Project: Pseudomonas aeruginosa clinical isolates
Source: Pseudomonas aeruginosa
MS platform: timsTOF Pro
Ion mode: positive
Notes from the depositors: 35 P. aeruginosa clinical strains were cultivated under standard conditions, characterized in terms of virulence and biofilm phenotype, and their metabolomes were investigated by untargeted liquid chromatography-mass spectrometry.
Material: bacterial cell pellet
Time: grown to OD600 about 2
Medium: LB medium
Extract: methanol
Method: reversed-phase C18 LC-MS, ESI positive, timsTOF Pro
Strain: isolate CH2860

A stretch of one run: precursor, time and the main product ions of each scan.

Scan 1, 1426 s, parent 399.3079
399.3085  999; 369.0911  56; 331.1906  45; 220.1180  82; 210.1070  84; 194.1150  223; 185.1212  66; 176.0969  63; 174.1290  59; 150.0893  61; 98.9847  115; 90.9757  68; 81.0176  117

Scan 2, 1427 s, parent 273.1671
273.1671  999; 258.1259  50; 210.1275  65; 186.0090  33; 177.9718  50; 172.9915  45; 145.0539  55; 93.0696  55; 56.0561  58

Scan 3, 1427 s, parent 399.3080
399.3078  999; 355.2120  50; 312.2158  67; 271.1340  27; 252.1266  72; 237.1264  59; 224.1451  45; 223.1372  49; 210.1084  64; 204.0827  57; 198.1264  47; 194.1148  70; 182.0954  74; 168.8074  28; 165.1162  49; 150.0903  109; 129.0670  25; 128.9516  38; 101.0723  35; 81.0166  201; 59.0581  85; 57.0678  62

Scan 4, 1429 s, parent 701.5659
701.5660  951; 699.6621  64; 698.9836  39; 430.0794  40; 362.9284  186; 294.9440  46; 281.0535  55; 252.1814  51; 227.9530  78; 227.1605  42; 226.9520  999; 224.1339  38; 215.1612  53; 207.0313  56; 194.0192  42; 193.0182  43; 191.0033  50; 174.1206  68; 158.9652  193; 90.9764  584; 89.0588  49; 73.0458  70

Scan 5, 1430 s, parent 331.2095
331.2099  999; 317.1639  69; 315.1880  86; 301.1667  52; 300.1633  81; 299.1535  179; 285.1377  131; 273.1454  83; 265.1384  55; 195.1050  93; 174.1266  100; 171.1017  93; 157.0905  83; 156.9495  79; 144.0805  124; 108.0455  74; 98.9835  52; 90.9740  67

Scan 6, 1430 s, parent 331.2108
331.2094  999; 316.1996  67; 301.1670  38; 299.1541  42; 285.1478  40; 230.0903  49; 184.1098  70; 181.0702  55; 158.0962  93; 157.0909  55; 143.0714  38; 98.9849  44

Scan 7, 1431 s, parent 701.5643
701.5610  945; 699.9661  64; 699.6541  68; 669.4378  45; 375.2519  58; 362.9273  185; 355.0698  64; 350.2921  62; 330.1693  48; 295.9379  51; 294.9369  97; 291.1874  44; 227.9561  54; 226.9516  999; 187.1267  65; 158.9626  123; 155.0684  44; 135.1019  42; 95.0876  51; 90.9766  706; 73.0472  55; 60.0561  44

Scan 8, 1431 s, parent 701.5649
701.5649  833; 699.6651  105; 591.4200  49; 430.9138  74; 362.9271  78; 350.2932  40; 348.2603  50; 292.9282  38; 282.0450  40; 254.1864  37; 227.0804  43; 226.9516  999; 214.1627  42; 198.9576  39; 197.1175  51; 174.1286  39; 158.9657  121; 136.1238  52; 98.0994  64; 90.9774  365; 73.0494  49; 45.0322  70

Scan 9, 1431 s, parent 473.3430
473.3452  999; 471.3858  71; 433.3576  63; 360.3248  55; 358.2511  71; 355.2053  76; 318.2117  115; 261.2407  84; 238.1567  84; 223.1327  78; 220.1138  84; 218.1907  81; 218.1006  86; 203.0788  81; 200.9824  81; 198.1312  89; 194.1170  73; 175.1294  94; 169.0749  94; 159.1179  68; 135.0004  110; 116.1059  131

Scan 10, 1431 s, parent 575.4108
575.4110  999; 446.3765  58; 392.3258  52; 350.2810  61; 347.2576  63; 331.1787  81; 322.2440  69; 288.2748  56; 268.2050  82; 267.1957  56; 264.1758  79; 234.8926  67; 225.1475  81; 222.1271  59; 209.1246  52; 174.1271  69; 172.1104  82; 160.1061  50; 147.1171  94; 123.0411  94; 109.0996  63; 62.9813  84

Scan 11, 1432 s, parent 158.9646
143.0723  84; 90.9764  999; 64.9767  179; 46.9851  39

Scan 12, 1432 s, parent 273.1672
273.1666  999; 259.1377  85; 212.2372  44; 186.1270  77; 172.1096  70; 162.9409  64; 151.1140  33; 146.1027  75; 91.0537  50
